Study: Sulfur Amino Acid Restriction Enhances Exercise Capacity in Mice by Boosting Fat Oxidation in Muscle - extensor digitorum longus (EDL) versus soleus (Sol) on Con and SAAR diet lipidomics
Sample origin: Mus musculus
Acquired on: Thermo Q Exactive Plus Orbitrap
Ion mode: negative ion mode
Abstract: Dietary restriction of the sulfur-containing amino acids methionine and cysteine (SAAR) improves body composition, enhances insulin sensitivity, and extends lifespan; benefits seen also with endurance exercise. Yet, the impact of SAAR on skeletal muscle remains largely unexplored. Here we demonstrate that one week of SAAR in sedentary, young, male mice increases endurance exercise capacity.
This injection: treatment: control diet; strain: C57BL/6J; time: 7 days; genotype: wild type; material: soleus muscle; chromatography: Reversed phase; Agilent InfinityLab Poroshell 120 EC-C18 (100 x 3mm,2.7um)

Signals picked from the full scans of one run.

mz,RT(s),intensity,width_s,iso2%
874.470,923,1.2e5,7,-
255.197,923,1.1e5,39,-
679.636,924,8.8e5,11,14
771.521,924,5.7e5,10,-
647.635,924,4.3e5,10,-
882.668,924,2.5e5,11,-
682.607,924,2.0e5,8,-
857.593,924,2.0e5,42,-
885.642,924,1.7e5,11,-
581.435,924,1.6e5,10,-
954.689,924,1.4e5,19,-
850.513,924,1.2e5,10,-
961.733,924,1.2e5,15,-
667.597,924,1.2e5,19,-
914.543,924,1.1e5,14,-
993.789,924,1.1e5,6,-
685.598,924,1.1e5,28,-
677.435,925,8.3e5,8,-
832.548,925,6.9e5,13,-
808.545,925,3.2e5,18,-
293.212,925,1.8e5,19,-
731.693,925,1.4e5,24,-
582.547,925,1.2e5,8,-
826.557,927,6.7e5,11,16
729.560,927,2.9e5,22,-
815.561,927,2.8e5,43,-
938.550,927,1.4e5,13,-
747.519,928,3.1e5,13,-
609.560,928,2.8e5,8,-
763.717,928,2.6e5,11,-
629.573,928,1.6e5,19,-
650.553,928,1.3e5,7,-
864.450,928,1.2e5,7,-
777.733,928,1.2e5,13,-
761.926,928,1.1e5,35,-
529.426,930,7.3e5,10,-
678.530,930,7.2e5,10,-
610.541,930,6.5e5,10,-
820.776,930,2.4e5,8,-
653.528,930,2.0e5,8,-
654.570,930,1.7e5,10,-
848.811,930,1.4e5,8,-
887.685,930,1.3e5,10,-
647.575,930,1.2e5,11,-
563.423,930,1.1e5,6,-
932.317,931,9.0e5,10,-
714.545,931,7.2e5,13,15
954.642,931,3.0e5,13,-
848.594,931,2.3e5,15,-
625.438,931,1.2e5,8,-
876.574,932,6.1e5,13,-
599.489,932,2.7e5,11,-
804.615,932,2.6e5,17,-
799.567,932,1.9e5,10,-
839.558,932,1.7e5,21,-
521.494,932,1.5e5,13,-
896.594,932,1.4e5,10,-
637.505,932,1.2e5,8,-
517.405,934,5.9e5,11,-
567.282,934,3.1e5,7,-
940.566,934,1.5e5,10,-
852.530,934,1.2e5,7,-
946.655,934,1.2e5,11,-
806.629,935,7.4e5,10,18
627.304,935,4.8e5,8,-
699.520,935,4.2e5,8,-
719.530,935,3.2e5,6,-
827.726,935,1.3e5,6,-
866.673,937,7.0e5,13,-
748.387,937,6.5e5,11,-
841.628,937,3.1e5,245,-
773.534,937,2.8e5,13,-
939.678,937,1.8e5,15,-
987.748,937,1.5e5,13,-
861.538,937,1.4e5,8,-
965.760,938,3.7e5,19,-
257.819,938,3.0e5,8,-
481.427,938,2.9e5,11,-
900.573,939,7.8e5,7,-
979.701,939,6.9e5,8,67
701.615,939,6.4e5,24,-
678.497,939,6.0e5,7,-
836.638,939,5.4e5,7,46
722.504,939,5.0e5,7,-
764.562,939,4.9e5,14,-
404.105,939,4.9e5,7,-
695.483,939,4.8e5,6,-
869.645,939,4.4e5,6,-
255.822,939,4.0e5,7,-
463.284,939,3.9e5,8,-
923.656,939,3.7e5,17,-
834.526,939,3.5e5,17,-
671.491,939,3.4e5,7,-
379.083,939,3.3e5,7,-
997.763,939,3.2e5,11,-
877.704,939,3.1e5,8,-
860.684,939,3.1e5,8,-
728.643,939,2.7e5,46,-
852.575,939,2.6e5,10,-
732.558,939,2.5e5,8,-
876.529,939,2.4e5,6,-
279.164,939,1.9e5,14,-
243.088,939,1.8e5,13,-
686.569,939,1.7e5,50,-
873.549,939,1.7e5,15,-
231.124,939,1.6e5,13,-
645.469,941,9.5e5,6,30
672.488,941,9.4e5,8,-
411.158,941,7.9e5,7,-
341.109,941,6.8e5,11,-
669.514,941,6.3e5,7,-
675.561,941,5.4e5,8,33
982.719,941,5.2e5,8,24
309.174,941,5.1e5,8,-
333.156,941,4.4e5,10,-
864.577,941,4.3e5,67,-
285.207,941,4.3e5,11,-
832.643,941,4.3e5,13,-
337.236,941,4.3e5,8,-
236.105,941,4.1e5,21,-
571.498,941,4.1e5,13,-
615.443,941,4.0e5,10,-
309.102,941,4.0e5,17,-
599.521,941,3.8e5,10,-
863.656,941,3.7e5,10,-
353.201,941,3.6e5,8,-
243.160,941,3.6e5,11,-
733.565,941,3.4e5,13,-
365.268,941,3.4e5,8,-
229.108,941,3.2e5,10,-
499.308,941,3.2e5,7,-
956.706,941,3.2e5,8,-
294.179,941,3.2e5,18,-
271.119,941,2.9e5,11,-
717.572,941,2.9e5,13,-
452.094,941,2.8e5,6,-
231.087,941,2.8e5,13,-
760.588,941,2.7e5,8,-
698.606,941,2.6e5,17,-
995.787,941,2.6e5,11,-
899.657,941,2.5e5,21,-
491.484,941,2.5e5,13,-
701.515,941,2.5e5,7,-
299.187,941,2.5e5,11,-
329.161,941,2.4e5,11,-
201.802,941,2.4e5,11,-
808.281,941,2.4e5,8,-
830.629,941,2.4e5,10,-
963.706,941,2.2e5,6,-
202.903,941,2.2e5,10,-
201.904,941,2.1e5,11,-
490.302,941,2.1e5,10,-
870.565,941,2.0e5,7,-
671.588,941,2.0e5,13,-
217.108,941,2.0e5,10,-
255.088,941,2.0e5,13,-
749.704,941,2.0e5,17,-
980.750,941,1.9e5,17,-
644.473,941,1.9e5,6,-
301.130,941,1.8e5,11,-
503.249,941,1.8e5,7,-
805.617,941,1.8e5,21,-
200.950,941,1.8e5,6,-
343.213,941,1.8e5,13,-
273.098,941,1.8e5,13,-
431.229,941,1.7e5,8,-
337.206,941,1.7e5,6,-
321.211,941,1.7e5,7,-
789.735,941,1.6e5,25,-
227.129,941,1.6e5,13,-
740.561,941,1.6e5,13,-
373.187,941,1.6e5,15,-
803.750,941,1.5e5,32,-
949.764,941,1.5e5,10,-
213.077,941,1.5e5,15,-
211.098,941,1.4e5,15,-
468.282,941,1.4e5,7,-
573.494,941,1.3e5,13,-
357.156,941,1.3e5,15,-
259.082,941,1.3e5,14,-
242.176,942,6.9e5,10,-
725.561,942,5.5e5,22,-
650.573,942,4.5e5,8,-
744.591,942,4.4e5,13,-
215.093,942,4.3e5,11,-
245.103,942,4.3e5,11,-
790.632,942,4.3e5,17,-
653.549,942,4.0e5,7,-
215.129,942,3.7e5,8,-
204.904,942,3.3e5,11,-
201.113,942,3.3e5,11,-
249.150,942,3.3e5,11,-
273.135,942,3.3e5,13,-
243.124,942,3.0e5,13,-
886.699,942,2.9e5,7,-
259.119,942,2.9e5,13,-
728.534,942,2.8e5,10,-
257.140,942,2.7e5,13,-
784.547,942,2.6e5,6,-
201.077,942,2.6e5,10,-
